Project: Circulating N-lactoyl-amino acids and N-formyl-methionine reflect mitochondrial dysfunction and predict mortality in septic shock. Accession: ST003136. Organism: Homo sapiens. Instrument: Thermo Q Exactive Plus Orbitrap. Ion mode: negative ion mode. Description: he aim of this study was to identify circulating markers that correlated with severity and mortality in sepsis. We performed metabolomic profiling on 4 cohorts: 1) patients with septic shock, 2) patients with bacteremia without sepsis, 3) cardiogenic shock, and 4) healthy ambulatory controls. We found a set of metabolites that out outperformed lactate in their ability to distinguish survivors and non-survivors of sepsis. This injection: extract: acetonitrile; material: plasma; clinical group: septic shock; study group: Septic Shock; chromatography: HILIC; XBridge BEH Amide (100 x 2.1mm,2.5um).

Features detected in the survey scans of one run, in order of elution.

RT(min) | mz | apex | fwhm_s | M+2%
2.08 | 224.763 | 4.5e4 | 15 | -
2.08 | 165.063 | 3.9e4 | 21 | -
2.08 | 301.683 | 3.8e4 | 15 | -
2.10 | 95.025 | 2.1e5 | 123 | -
2.10 | 127.040 | 1.2e5 | 43 | -
2.10 | 222.765 | 6.2e4 | 16 | -
2.10 | 429.095 | 4.1e4 | 12 | -
2.10 | 167.060 | 3.7e4 | 17 | -
2.10 | 266.918 | 3.6e4 | 15 | -
2.10 | 152.044 | 2.9e4 | 25 | -
2.12 | 114.986 | 2.2e5 | 17 | -
2.12 | 243.765 | 4.9e4 | 14 | -
2.12 | 169.850 | 4.6e4 | 18 | -
2.12 | 317.098 | 4.5e4 | 12 | -
2.12 | 413.009 | 4.2e4 | 10 | -
2.12 | 331.130 | 3.4e4 | 27 | -
2.12 | 240.972 | 3.3e4 | 11 | -
2.12 | 242.970 | 3.3e4 | 7 | -
2.12 | 182.840 | 2.8e4 | 12 | -
2.14 | 337.004 | 6.1e5 | 12 | 98
2.14 | 218.896 | 3.3e5 | 14 | -
2.14 | 158.845 | 2.0e5 | 11 | -
2.14 | 198.799 | 1.7e5 | 14 | -
2.14 | 177.870 | 1.3e5 | 10 | -
2.14 | 211.047 | 1.2e5 | 16 | -
2.14 | 358.874 | 9.4e4 | 12 | -
2.14 | 411.011 | 9.2e4 | 10 | -
2.14 | 461.155 | 9.2e4 | 12 | -
2.14 | 196.801 | 9.1e4 | 12 | -
2.14 | 530.184 | 6.8e4 | 15 | -
2.14 | 175.872 | 6.7e4 | 10 | -
2.14 | 505.981 | 5.5e4 | 14 | -
2.14 | 507.979 | 5.3e4 | 14 | -
2.14 | 473.210 | 5.3e4 | 12 | -
2.14 | 471.213 | 4.8e4 | 11 | -
2.14 | 411.056 | 4.2e4 | 16 | -
2.14 | 409.013 | 4.1e4 | 10 | -
2.14 | 444.052 | 3.6e4 | 16 | -
2.14 | 226.961 | 3.5e4 | 9 | -
2.14 | 360.871 | 3.3e4 | 10 | -
2.14 | 286.740 | 3.0e4 | 12 | -
2.14 | 241.768 | 2.9e4 | 11 | -
2.16 | 115.004 | 5.2e5 | 12 | -
2.16 | 72.993 | 3.6e5 | 16 | -
2.16 | 160.843 | 3.5e5 | 12 | -
2.16 | 100.004 | 2.5e5 | 16 | -
2.16 | 426.055 | 2.3e5 | 27 | -
2.16 | 447.206 | 1.9e5 | 27 | -
2.16 | 162.841 | 1.9e5 | 11 | -
2.16 | 216.898 | 1.7e5 | 14 | -
2.16 | 220.894 | 1.6e5 | 14 | -
2.16 | 393.024 | 1.2e5 | 12 | -
2.16 | 391.026 | 1.1e5 | 11 | -
2.16 | 179.844 | 1.0e5 | 17 | -
2.16 | 181.842 | 1.0e5 | 17 | -
2.16 | 93.035 | 7.7e4 | 27 | -
2.16 | 179.867 | 5.4e4 | 10 | -
2.16 | 545.248 | 4.4e4 | 15 | -
2.16 | 104.026 | 4.3e4 | 90 | -
2.16 | 354.878 | 4.0e4 | 11 | -
2.16 | 413.054 | 3.8e4 | 16 | -
2.16 | 221.130 | 3.7e4 | 17 | -
2.16 | 178.132 | 3.5e4 | 17 | -
2.16 | 861.550 | 3.5e4 | 7 | -
2.16 | 336.661 | 3.3e4 | 14 | -
2.16 | 174.907 | 3.1e4 | 14 | -
2.16 | 268.639 | 3.0e4 | 14 | -
2.16 | 416.022 | 3.0e4 | 49 | -
2.16 | 304.680 | 2.9e4 | 12 | -
2.16 | 332.033 | 2.8e4 | 14 | -
2.18 | 157.102 | 1.1e5 | 22 | -
2.18 | 200.797 | 8.9e4 | 15 | -
2.18 | 286.731 | 6.4e4 | 11 | -
2.18 | 415.054 | 4.1e4 | 18 | -
2.18 | 261.007 | 3.6e4 | 18 | -
2.18 | 427.097 | 3.5e4 | 15 | -
2.18 | 264.921 | 3.4e4 | 16 | -
2.18 | 242.985 | 3.2e4 | 51 | -
2.20 | 211.073 | 3.9e5 | 14 | -
2.20 | 151.040 | 3.0e5 | 25 | -
2.20 | 119.050 | 2.4e5 | 26 | -
2.20 | 529.181 | 2.2e5 | 16 | -
2.20 | 232.975 | 1.8e5 | 11 | -
2.20 | 230.978 | 1.6e5 | 11 | -
2.20 | 574.252 | 1.2e5 | 16 | 89
2.20 | 356.876 | 1.1e5 | 12 | -
2.20 | 78.917 | 9.5e4 | 15 | -
2.20 | 165.092 | 9.2e4 | 22 | -
2.20 | 257.078 | 8.9e4 | 12 | -
2.20 | 513.343 | 8.1e4 | 30 | -
2.20 | 284.733 | 7.8e4 | 11 | -
2.20 | 526.217 | 5.6e4 | 12 | -
2.20 | 178.848 | 4.9e4 | 16 | -
2.20 | 417.052 | 4.8e4 | 18 | -
2.20 | 160.922 | 4.2e4 | 16 | -
2.20 | 132.067 | 3.7e4 | 7 | -
2.20 | 330.035 | 3.7e4 | 11 | -
2.20 | 547.246 | 3.6e4 | 15 | -
2.20 | 78.922 | 3.0e4 | 11 | -
2.20 | 176.905 | 2.9e4 | 14 | -
2.22 | 531.178 | 2.2e5 | 15 | -
2.22 | 177.129 | 2.0e5 | 20 | -
2.22 | 135.045 | 1.1e5 | 21 | -
2.22 | 246.966 | 6.0e4 | 10 | -
2.22 | 189.004 | 5.6e4 | 14 | -
2.22 | 528.215 | 4.3e4 | 14 | -
2.22 | 388.982 | 3.8e4 | 11 | -
2.22 | 120.057 | 3.3e4 | 48 | -
2.22 | 167.852 | 3.2e4 | 16 | -
2.24 | 336.160 | 7.7e4 | 15 | -
2.24 | 80.942 | 6.6e4 | 11 | -
2.24 | 113.061 | 5.8e4 | 23 | -
2.24 | 244.968 | 5.8e4 | 10 | -
2.24 | 162.920 | 4.1e4 | 17 | -
2.24 | 390.980 | 4.0e4 | 10 | -
2.24 | 377.270 | 3.5e4 | 22 | -
2.24 | 101.028 | 3.2e4 | 11 | -
2.24 | 197.057 | 2.9e4 | 11 | -
2.26 | 111.020 | 4.2e5 | 12 | -
2.26 | 449.255 | 3.5e5 | 15 | -
2.26 | 510.253 | 2.2e5 | 17 | -
2.26 | 582.378 | 1.2e5 | 31 | -
2.26 | 118.911 | 7.4e4 | 20 | -
2.26 | 255.621 | 7.3e4 | 17 | -
2.26 | 176.002 | 7.2e4 | 16 | -
2.26 | 120.909 | 6.8e4 | 20 | -
2.26 | 91.056 | 6.2e4 | 17 | -
2.26 | 373.177 | 5.6e4 | 12 | -
2.26 | 173.036 | 4.3e4 | 28 | -
2.26 | 115.015 | 3.8e4 | 20 | -
2.26 | 602.347 | 3.5e4 | 27 | -
2.26 | 162.901 | 2.9e4 | 17 | -
2.28 | 316.019 | 2.8e5 | 10 | 107
2.28 | 124.040 | 1.8e5 | 20 | -
2.28 | 580.362 | 1.6e5 | 31 | -
2.28 | 303.122 | 1.1e5 | 20 | -
2.28 | 578.347 | 1.0e5 | 28 | -
2.28 | 113.036 | 1.0e5 | 15 | -
2.28 | 136.878 | 8.1e4 | 12 | -
2.28 | 138.875 | 8.1e4 | 14 | -
2.28 | 105.038 | 7.2e4 | 38 | -
2.28 | 427.059 | 5.4e4 | 25 | -
2.28 | 228.954 | 5.3e4 | 16 | -
2.28 | 226.956 | 5.0e4 | 14 | -
2.28 | 279.035 | 3.1e4 | 6 | -
2.30 | 319.005 | 2.8e5 | 11 | 104
2.30 | 163.897 | 2.7e5 | 9 | -
2.30 | 106.044 | 7.7e4 | 17 | -
2.30 | 528.233 | 5.9e4 | 16 | -
2.30 | 281.033 | 4.2e4 | 5 | -
2.30 | 140.986 | 4.0e4 | 16 | -
2.32 | 130.051 | 1.4e5 | 12 | -
2.32 | 199.109 | 1.3e5 | 11 | -
2.32 | 480.310 | 9.7e4 | 25 | -
2.32 | 136.892 | 9.6e4 | 15 | -
2.32 | 317.107 | 6.4e4 | 20 | -
2.32 | 530.231 | 6.0e4 | 17 | -
2.32 | 190.072 | 3.3e4 | 9 | -
2.32 | 132.058 | 2.7e4 | 17 | -
2.34 | 134.895 | 2.9e5 | 15 | -
2.34 | 194.997 | 2.6e5 | 18 | -
2.34 | 167.083 | 1.8e5 | 19 | -
2.34 | 174.044 | 1.5e5 | 31 | -
2.34 | 556.326 | 9.4e4 | 14 | -
2.34 | 183.027 | 7.7e4 | 16 | -
2.34 | 243.100 | 7.1e4 | 14 | -
2.34 | 233.067 | 3.9e4 | 11 | -
2.34 | 540.331 | 3.9e4 | 26 | -
2.34 | 716.451 | 3.8e4 | 16 | -
2.34 | 259.130 | 3.5e4 | 9 | -
2.36 | 174.056 | 6.9e5 | 22 | -
2.36 | 295.098 | 2.8e5 | 32 | -
2.36 | 146.966 | 1.9e5 | 11 | -
2.36 | 239.079 | 1.5e5 | 12 | -
2.36 | 276.994 | 7.8e4 | 11 | -
2.36 | 278.993 | 7.3e4 | 10 | -
2.36 | 302.074 | 6.9e4 | 10 | -
2.36 | 119.947 | 5.4e4 | 10 | -
2.36 | 552.331 | 5.1e4 | 28 | -
2.36 | 139.051 | 4.6e4 | 21 | -
2.36 | 223.134 | 2.8e4 | 26 | -
2.38 | 130.066 | 4.7e5 | 22 | -
2.38 | 275.056 | 2.1e5 | 11 | 33
2.38 | 537.331 | 2.0e5 | 27 | -
2.38 | 160.040 | 6.7e4 | 19 | -
2.38 | 175.051 | 5.3e4 | 30 | -
2.38 | 500.278 | 4.1e4 | 26 | -
2.38 | 125.047 | 3.8e4 | 11 | -
2.38 | 135.895 | 3.7e4 | 14 | -
2.38 | 235.086 | 3.0e4 | 7 | -
2.38 | 241.075 | 2.8e4 | 6 | -
2.41 | 92.928 | 3.3e4 | 9 | -
2.41 | 74.962 | 2.8e4 | 9 | -
2.41 | 267.109 | 2.7e4 | 11 | -
2.43 | 226.049 | 4.2e4 | 11 | -
2.43 | 181.054 | 3.9e4 | 11 | -
2.43 | 101.981 | 3.0e4 | 10 | -
2.45 | 260.064 | 1.4e5 | 9 | -
2.45 | 116.973 | 4.7e4 | 15 | -
2.45 | 506.265 | 4.4e4 | 5 | -
